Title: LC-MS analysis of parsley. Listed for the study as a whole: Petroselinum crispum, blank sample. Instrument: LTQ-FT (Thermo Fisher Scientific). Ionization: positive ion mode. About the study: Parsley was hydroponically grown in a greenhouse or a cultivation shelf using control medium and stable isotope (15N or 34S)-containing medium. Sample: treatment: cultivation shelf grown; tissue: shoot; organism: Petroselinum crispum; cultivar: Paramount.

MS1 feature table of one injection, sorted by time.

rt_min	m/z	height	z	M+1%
42.05	456.1864	1.7e5	1	23
42.08	609.1454	1.7e5	1	30
42.18	611.1605	7.1e5	1	26
42.52	549.2541	5.8e5	1	25
42.68	690.2376	2.0e7	1	28
42.68	581.1508	2.1e5	1	23
42.68	1280.4274	1.7e5	1	53
42.78	608.2193	5.5e5	1	22
42.78	429.1394	2.2e5	1	18
42.84	503.1911	1.7e6	1	24
42.84	538.2287	1.8e5	1	23
42.88	704.2557	4.2e5	1	34
42.91	1210.4377	1.8e5	1	69
42.94	690.2376	2.1e7	1	28
42.97	690.2610	1.7e5	1	30
42.97	690.1895	1.4e5	1	31
43.03	734.2297	6.0e5	1	37
43.06	471.1501	2.1e5	-	-
43.10	841.3511	2.7e5	1	45
43.40	395.1912	2.2e5	1	18
43.46	720.2488	2.1e6	1	32
43.46	478.2754	1.6e5	2	44
43.49	374.1447	1.6e5	1	16
43.52	503.2487	5.2e5	1	18
43.64	734.2276	3.1e6	1	31
43.78	345.0830	2.1e5	1	16
44.12	694.2191	3.8e5	1	28
44.12	677.1927	2.1e5	1	28
44.29	680.1646	3.2e5	1	29
44.36	787.2077	5.6e5	1	37
44.36	465.2331	2.8e5	1	24
44.43	505.2637	2.1e6	1	21
44.43	373.2221	2.7e5	1	24
44.53	764.2399	3.9e5	1	35
44.53	813.2087	3.0e5	1	39
44.66	433.1129	2.3e5	1	22
44.72	781.2486	1.5e5	1	38
44.75	817.2188	5.2e5	1	36
44.75	695.1457	4.3e5	1	31
44.75	847.2300	2.0e5	1	44
44.85	845.2717	3.4e5	1	36
44.89	413.1078	1.1e6	1	17
44.89	825.2087	9.4e5	1	36
44.89	430.1344	5.1e5	1	18
44.89	842.2356	2.1e5	1	43
44.89	497.1139	1.7e5	1	17
44.89	661.1613	1.7e5	1	31
44.95	719.2035	4.5e5	1	32
44.99	900.2787	3.2e5	1	42
44.99	325.1130	1.7e5	-	-
44.99	903.3144	1.5e5	1	36
45.02	883.2505	8.7e5	1	42
45.02	613.1979	4.1e5	1	25
45.02	348.1290	1.6e5	1	16
45.02	289.0918	1.6e5	1	13
45.05	471.1491	4.3e6	1	17
45.05	307.1023	1.2e6	1	11
45.05	488.1763	1.2e6	1	18
45.05	777.2451	7.9e5	1	37
45.05	555.1560	2.1e5	-	-
45.05	516.2078	1.9e5	1	26
45.09	941.2924	1.3e6	1	44
45.09	697.1617	1.6e5	1	35
45.12	667.1505	1.2e6	1	27
45.12	958.3204	4.7e5	1	52
45.20	665.2822	6.0e5	1	35
45.23	1035.3005	7.6e5	1	49
45.23	977.2578	2.4e5	1	52
45.23	589.1924	1.5e5	1	30
45.27	271.0598	2.4e5	1	14
45.30	433.1707	2.8e5	-	-
45.30	1132.3170	1.9e5	-	-
45.33	271.0599	3.8e5	1	16
45.38	565.1219	2.3e5	-	-
45.42	565.1540	2.6e7	1	21
45.53	1129.3029	3.9e6	1	52
45.73	993.2891	2.6e5	1	46
45.79	599.1975	2.4e5	1	27
45.79	873.2101	1.7e5	1	42
45.82	429.1393	3.6e5	1	21
45.82	446.1660	1.5e5	1	23
45.95	695.2932	2.7e5	1	34
45.98	1159.3155	2.5e5	1	58
46.05	1189.3262	6.0e5	1	57
46.29	667.1509	1.5e5	1	27
46.38	301.0704	2.0e5	1	24
46.47	595.1644	1.4e7	1	21
46.47	301.0707	2.3e5	1	21
46.51	1189.3241	2.4e6	1	58
46.70	373.2222	4.5e5	1	15
46.74	535.1086	1.6e5	1	32
46.89	651.1541	4.2e6	1	26
46.98	663.2665	2.1e5	1	37
47.31	433.1127	1.0e6	1	18
47.37	737.2295	2.6e5	1	34
47.42	679.2970	1.6e6	1	32
47.42	900.3793	2.4e5	1	46
47.42	677.2827	1.6e5	1	34
47.53	653.1709	5.3e5	-	-
47.53	521.1294	1.6e5	1	19
